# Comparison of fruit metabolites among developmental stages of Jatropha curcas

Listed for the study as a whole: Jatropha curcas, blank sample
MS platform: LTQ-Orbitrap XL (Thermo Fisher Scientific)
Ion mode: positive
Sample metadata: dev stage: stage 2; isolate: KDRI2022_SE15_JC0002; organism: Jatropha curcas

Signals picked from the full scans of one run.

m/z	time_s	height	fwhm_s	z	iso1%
134.987	311	7.6e4	14	-	-
129.102	311	7.0e4	11	-	-
150.058	311	6.7e4	14	-	-
144.982	311	6.4e4	16	-	-
130.086	313	6.8e5	7	1	4
283.263	313	3.7e5	18	1	26
540.612	313	2.4e5	14	3	63
818.413	313	1.4e5	16	2	81
116.071	313	1.3e5	9	-	-
115.087	313	9.8e4	9	-	-
166.036	313	7.8e4	18	-	-
269.248	313	7.0e4	16	-	-
171.149	315	3.9e5	17	1	8
1101.696	315	3.2e5	13	1	79
391.284	315	2.3e5	16	1	25
222.028	315	2.2e5	7	-	-
255.232	315	1.7e5	17	1	15
195.088	315	1.6e5	19	-	-
179.981	315	1.5e5	7	-	-
154.013	315	1.4e5	9	-	-
163.133	315	9.7e4	17	-	-
358.030	315	9.1e4	9	-	-
487.109	315	8.9e4	7	-	-
130.008	315	8.5e4	14	-	-
308.000	315	8.3e4	21	-	-
145.068	315	8.3e4	16	-	-
267.268	315	8.1e4	18	-	-
551.351	315	8.0e4	12	2	86
134.063	315	7.3e4	17	-	-
309.165	315	7.1e4	7	-	-
281.247	315	7.0e4	14	-	-
309.998	315	6.6e4	21	-	-
380.032	317	5.3e5	21	1	16
201.993	317	2.4e5	9	-	-
221.024	317	1.1e5	7	-	-
236.165	317	9.6e4	24	-	-
209.965	317	7.2e4	7	-	-
446.733	319	4.4e5	7	-	-
122.924	319	4.0e5	6	-	-
378.959	319	3.4e5	7	-	-
158.912	319	3.4e5	6	-	-
283.036	319	3.1e5	7	-	-
176.885	320	4.2e5	9	-	-
312.808	320	2.4e5	7	-	-
185.069	320	1.4e5	7	-	-
176.882	320	1.3e5	9	-	-
829.393	320	8.9e4	12	2	107
242.861	320	8.2e4	5	-	-
196.868	322	5.8e5	7	-	-
522.645	322	5.7e5	7	-	-
388.720	322	4.5e5	7	-	-
472.681	322	4.0e5	7	-	-
350.764	322	3.2e5	7	-	-
370.747	322	2.8e5	7	-	-
468.703	322	9.0e4	7	-	-
287.162	322	7.1e4	13	-	-
298.802	324	6.1e5	7	-	-
382.763	324	5.2e5	9	-	-
1139.653	324	4.8e5	18	1	69
556.642	324	4.6e5	7	-	-
638.606	324	3.6e5	7	-	-
321.219	324	2.8e5	24	1	16
722.567	324	2.6e5	7	-	-
364.791	324	2.4e5	7	-	-
280.830	324	2.4e5	9	-	-
724.565	324	2.3e5	7	-	-
640.604	324	2.2e5	7	-	-
808.527	324	1.8e5	7	-	-
806.529	324	1.8e5	7	-	-
429.240	324	1.7e5	27	1	28
448.753	324	1.7e5	7	-	-
201.089	324	1.2e5	15	-	-
216.838	324	1.1e5	7	-	-
189.052	324	7.0e4	10	-	-
632.650	326	6.0e5	7	-	-
716.611	326	5.6e5	7	-	-
466.725	326	4.6e5	7	-	-
550.686	326	4.4e5	7	-	-
800.573	326	3.6e5	7	-	-
802.571	326	3.4e5	5	-	-
634.647	326	3.2e5	7	-	-
718.609	326	3.0e5	7	-	-
106.951	326	2.8e5	9	-	-
884.534	326	2.7e5	5	-	-
886.532	326	2.4e5	7	-	-
616.676	326	1.5e5	7	-	-
532.714	326	1.4e5	9	-	-
700.637	326	1.3e5	7	-	-
209.105	326	1.1e5	27	-	-
164.074	326	1.0e5	12	-	-
335.198	326	7.8e4	24	-	-
552.684	326	7.7e4	7	-	-
970.494	327	1.6e5	7	-	-
840.575	327	1.3e5	5	-	-
799.593	327	1.0e5	5	-	-
713.635	327	9.8e4	11	-	-
672.651	327	9.1e4	5	1	49
647.237	327	8.2e4	22	1	42
157.063	327	7.1e4	24	-	-
274.873	329	6.0e5	11	-	-
190.912	329	4.3e5	13	-	-
358.835	329	3.8e5	11	-	-
526.758	329	3.6e5	9	-	-
442.796	329	3.4e5	11	-	-
610.719	329	2.3e5	9	-	-
694.681	329	2.3e5	9	-	-
778.642	329	2.0e5	9	-	-
862.604	329	1.6e5	9	-	-
276.872	329	1.4e5	11	-	-
780.640	329	1.4e5	9	-	-
946.565	329	1.2e5	9	-	-
612.717	329	1.1e5	9	-	-
360.833	329	1.1e5	9	-	-
871.590	329	1.1e5	8	1	73
444.794	329	1.1e5	9	-	-
745.647	329	9.6e4	6	1	47
948.563	329	9.3e4	9	-	-
124.929	329	7.5e4	8	-	-
336.949	330	5.2e5	8	-	-
542.828	330	2.8e5	8	-	-
458.866	330	2.7e5	8	-	-
626.789	330	2.4e5	8	-	-
374.905	330	2.3e5	8	-	-
710.750	330	2.0e5	8	-	-
794.712	330	1.6e5	8	-	-
528.756	330	1.5e5	9	-	-
864.602	330	1.4e5	9	-	-
420.910	330	1.4e5	8	-	-
878.673	330	1.3e5	8	-	-
962.635	330	1.2e5	8	-	-
696.679	330	1.2e5	9	-	-
796.710	330	1.1e5	8	-	-
837.644	330	1.1e5	6	-	-
829.609	330	1.0e5	6	1	81
460.864	330	9.8e4	8	-	-
879.625	330	9.4e4	6	-	-
753.683	330	9.2e4	6	1	56
964.633	330	9.1e4	8	-	-
913.571	330	9.0e4	6	-	-
795.663	330	8.9e4	6	-	-
544.825	330	8.5e4	8	-	-
290.855	330	8.2e4	9	-	-
786.629	330	8.1e4	6	-	-
1032.525	330	8.1e4	6	-	-
838.098	330	7.8e4	8	-	-
836.645	330	7.8e4	6	-	-
628.787	330	7.5e4	8	-	-
752.683	330	7.3e4	6	-	-
956.551	330	7.1e4	6	-	-
1048.595	330	7.0e4	6	-	-
338.947	330	6.7e4	8	-	-
192.910	330	6.5e4	11	-	-
962.539	332	6.3e5	11	1	33
546.728	332	4.0e5	11	-	-
1048.499	332	3.6e5	9	1	28
294.844	332	3.6e5	11	-	-
753.635	332	3.5e5	8	1	77
122.927	332	3.4e5	13	-	-
1046.501	332	3.0e5	11	1	38
837.596	332	2.9e5	8	1	77
462.767	332	2.8e5	11	-	-
752.636	332	2.5e5	8	-	-
921.558	332	2.4e5	8	-	-
922.557	332	2.3e5	8	-	-
630.689	332	2.2e5	11	-	-
836.597	332	2.1e5	9	-	-
714.650	332	2.0e5	8	-	-
1132.461	332	2.0e5	8	-	-
882.573	332	2.0e5	9	-	-
418.018	332	1.9e5	9	-	-
966.536	332	1.7e5	8	-	-
318.938	332	1.6e5	6	-	-
669.673	332	1.5e5	9	-	-
1005.520	332	1.4e5	8	1	95
668.674	332	1.2e5	8	-	-
670.672	332	1.2e5	8	-	-
920.559	332	1.2e5	8	-	-
707.859	332	1.2e5	8	-	-
965.538	332	1.2e5	6	-	-
1130.463	332	1.2e5	8	1	71
787.628	332	1.0e5	9	-	-
712.749	332	9.3e4	8	-	-
880.672	332	9.3e4	8	-	-
788.628	332	8.7e4	8	-	-
1089.481	332	8.7e4	8	1	80
206.890	332	8.6e4	14	-	-
402.900	332	8.4e4	6	-	-
703.667	332	8.1e4	6	1	51
290.840	332	8.0e4	11	-	-
1216.423	332	7.9e4	8	-	-
828.610	332	7.5e4	6	-	-
585.941	332	7.4e4	8	-	-
1005.567	332	7.1e4	6	-	-
796.117	332	6.8e4	8	1	73
738.746	332	6.8e4	6	-	-
380.062	334	2.0e5	11	-	-
210.882	334	1.8e5	13	-	-
378.805	334	1.5e5	11	-	-
126.921	334	1.3e5	13	-	-
669.903	334	1.1e5	8	-	-
924.539	334	1.0e5	11	-	-
168.930	334	1.0e5	14	-	-
883.557	334	8.3e4	11	1	49
791.820	334	8.2e4	8	-	-
709.857	334	7.6e4	5	-	-
841.576	334	7.3e4	11	-	-
716.621	335	6.0e5	6	-	-
718.619	335	4.3e5	5	-	-
800.583	335	4.2e5	6	-	-
634.657	335	3.7e5	6	-	-
802.581	335	3.2e5	6	-	-
175.119	335	2.8e5	6	-	-
630.675	335	1.9e5	6	-	-
629.674	335	1.9e5	11	-	-
714.635	335	1.4e5	11	-	-
756.618	335	1.3e5	5	-	-
501.980	335	1.2e5	9	-	-
206.882	335	9.0e4	13	-	-
122.929	335	7.6e4	9	-	-
382.773	337	6.7e5	7	-	-
213.075	337	4.8e5	5	-	-
550.696	337	4.6e5	6	-	-
466.734	337	4.4e5	6	-	-
122.928	337	2.5e5	9	-	-
804.570	337	1.1e5	5	-	-
342.819	337	8.2e4	7	-	-
258.857	337	7.9e4	7	-	-
484.718	338	5.5e5	7	-	-
123.594	338	5.5e5	7	-	-
189.160	338	5.0e5	9	-	-
246.181	338	4.4e5	7	-	-
342.106	338	2.8e5	13	-	-
145.097	338	1.5e5	7	-	-
478.039	338	1.3e5	7	-	-
176.122	338	1.1e5	9	-	-
293.188	338	1.0e5	24	-	-
174.893	338	7.1e4	7	-	-
312.827	340	5.0e5	7	-	-
448.760	340	2.1e5	5	-	-
410.804	340	2.1e5	6	-	-
302.988	340	1.1e5	7	-	-
914.574	340	1.1e5	15	-	-
158.922	340	8.0e4	7	-	-
136.940	340	8.0e4	7	-	-
147.076	342	4.6e5	5	-	-
198.124	342	4.0e5	7	-	-
468.826	342	3.1e5	5	-	-
604.759	342	2.1e5	7	-	-
354.959	342	1.8e5	7	-	-
434.925	342	1.5e5	7	-	-
201.993	342	1.4e5	12	-	-
492.784	342	1.3e5	5	-	-
174.887	342	9.3e4	10	-	-
517.012	342	9.1e4	5	-	-
532.902	342	8.4e4	5	-	-
156.077	342	8.3e4	14	-	-
348.870	342	7.0e4	7	-	-
248.933	342	6.8e4	9	-	-
454.829	342	6.7e4	7	-	-
298.993	344	5.3e5	9	1	6
103.112	344	4.8e5	10	-	-
448.166	344	4.2e5	5	-	-
366.079	344	3.4e5	5	-	-
286.113	344	3.2e5	5	-	-
399.090	344	2.9e5	7	-	-
557.111	344	2.9e5	9	-	-
268.103	344	2.5e5	9	-	-
171.017	344	2.4e5	9	-	-
210.977	344	1.9e5	7	-	-
180.087	344	1.4e5	7	-	-
278.063	344	1.2e5	5	-	-
228.098	344	1.1e5	7	-	-
203.103	344	9.0e4	7	-	-
373.030	344	8.3e4	7	-	-
416.873	344	6.7e4	7	-	-
380.032	346	4.4e5	12	1	25
181.071	346	3.7e5	16	-	-
188.067	346	3.2e5	7	-	-
265.112	346	2.7e5	7	-	-
216.063	346	2.6e5	8	-	-
393.001	346	2.4e5	10	-	-
361.134	346	2.1e5	5	-	-
164.055	346	2.0e5	8	-	-
151.079	346	1.9e5	8	-	-
295.024	346	1.9e5	7	-	-
200.076	346	1.7e5	7	-	-
298.097	346	1.5e5	7	-	-
163.071	346	1.5e5	9	-	-
385.092	346	1.2e5	7	-	-
323.977	346	1.1e5	8	-	-
170.056	346	1.1e5	7	-	-
367.954	346	9.9e4	10	-	-
372.119	346	9.3e4	5	-	-
282.087	346	9.3e4	7	-	-
203.053	346	9.1e4	7	-	-
192.087	346	8.7e4	8	-	-
173.021	346	8.5e4	8	-	-
177.087	346	8.3e4	8	-	-
351.069	346	7.1e4	10	-	-
236.164	346	6.9e4	18	-	-
347.167	346	6.4e4	7	-	-
226.022	346	6.3e4	7	-	-
394.075	347	6.1e5	8	-	-
172.001	347	5.0e5	8	-	-
140.011	347	3.0e5	13	-	-
171.149	347	3.0e5	15	-	-
341.030	347	2.8e5	8	-	-
314.108	347	2.7e5	8	-	-
306.058	347	2.0e5	10	-	-
652.193	347	1.9e5	6	-	-
259.129	347	1.9e5	6	-	-
159.042	347	1.8e5	15	-	-
277.139	347	1.6e5	8	-	-
321.104	347	1.3e5	6	-	-
1102.700	347	1.1e5	11	-	-
305.134	347	1.1e5	6	-	-
243.026	347	1.1e5	8	-	-
187.126	347	8.7e4	15	-	-
475.087	347	8.2e4	6	-	-
465.931	347	7.3e4	8	-	-
451.934	347	7.0e4	6	-	-
134.033	347	6.7e4	8	-	-
267.082	349	5.6e5	6	-	-
252.144	349	2.5e5	10	-	-
135.042	349	1.5e5	10	-	-
156.042	349	1.2e5	8	-	-
380.095	349	1.2e5	6	-	-
307.933	349	9.8e4	8	-	-
560.182	349	9.7e4	11	-	-
247.058	349	9.1e4	22	-	-
365.059	349	8.4e4	6	-	-
102.128	349	7.9e4	17	-	-
446.150	349	7.8e4	11	-	-
232.022	349	7.4e4	6	-	-
131.053	350	4.1e5	5	1	14
147.070	350	3.4e5	6	-	-
147.082	350	2.6e5	9	-	-
258.145	350	1.4e5	8	-	-
147.069	350	1.4e5	8	-	-
234.108	350	1.4e5	8	-	-
280.114	350	1.1e5	11	-	-
800.267	350	6.4e4	8	-	-
148.074	352	5.1e5	9	-	-
101.071	352	2.3e5	9	-	-
167.022	352	2.2e5	8	-	-
320.965	352	1.4e5	8	-	-
331.101	352	1.4e5	5	-	-
407.106	352	1.2e5	6	-	-
172.072	352	1.1e5	11	-	-
418.942	352	1.1e5	6	-	-
813.298	352	8.2e4	6	-	-
490.140	354	3.1e5	11	1	22
404.140	354	1.4e5	9	-	-
291.130	354	1.4e5	8	-	-
393.127	354	8.4e4	6	-	-
131.034	354	6.8e4	14	-	-
221.077	354	6.5e4	9	-	-
169.058	354	6.3e4	6	-	-
102.055	355	6.6e5	13	-	-
395.058	355	4.3e5	9	1	13
503.172	355	3.3e5	8	-	-
489.192	355	3.1e5	8	1	17
309.058	355	1.7e5	9	-	-
290.063	355	1.2e5	8	-	-
253.092	355	1.1e5	19	-	-
374.129	355	1.0e5	13	-	-
638.214	355	8.2e4	9	-	-
191.066	355	7.5e4	14	-	-
665.225	355	7.5e4	6	-	-
309.129	355	7.0e4	12	-	-
145.050	357	5.2e5	5	-	-
460.166	357	4.8e5	6	1	17
147.073	357	3.8e5	8	-	-
250.140	357	3.2e5	6	-	-
300.129	357	2.0e5	8	-	-
462.182	357	2.0e5	9	-	-
206.102	357	1.8e5	8	-	-
142.026	357	1.3e5	6	-	-
162.076	357	1.2e5	17	-	-
130.047	357	9.9e4	11	-	-
270.118	357	9.9e4	11	-	-
411.053	357	8.7e4	8	-	-
432.171	357	6.4e4	11	-	-
284.134	358	3.3e5	8	-	-
207.134	358	2.5e5	6	-	-
105.068	358	1.3e5	9	-	-
608.239	358	1.1e5	6	-	-
504.156	358	1.1e5	6	-	-
476.197	358	6.9e4	6	-	-
243.183	358	6.5e4	6	-	-
198.097	360	6.2e5	6	-	-
127.039	360	5.3e5	6	-	-
116.071	360	2.6e5	10	-	-
105.104	360	1.7e5	9	-	-
170.058	360	1.0e5	11	-	-
148.063	360	9.4e4	11	-	-
328.123	360	7.8e4	8	-	-
652.230	360	7.5e4	6	-	-
490.177	361	4.7e5	18	1	20
235.021	361	1.7e5	11	-	-
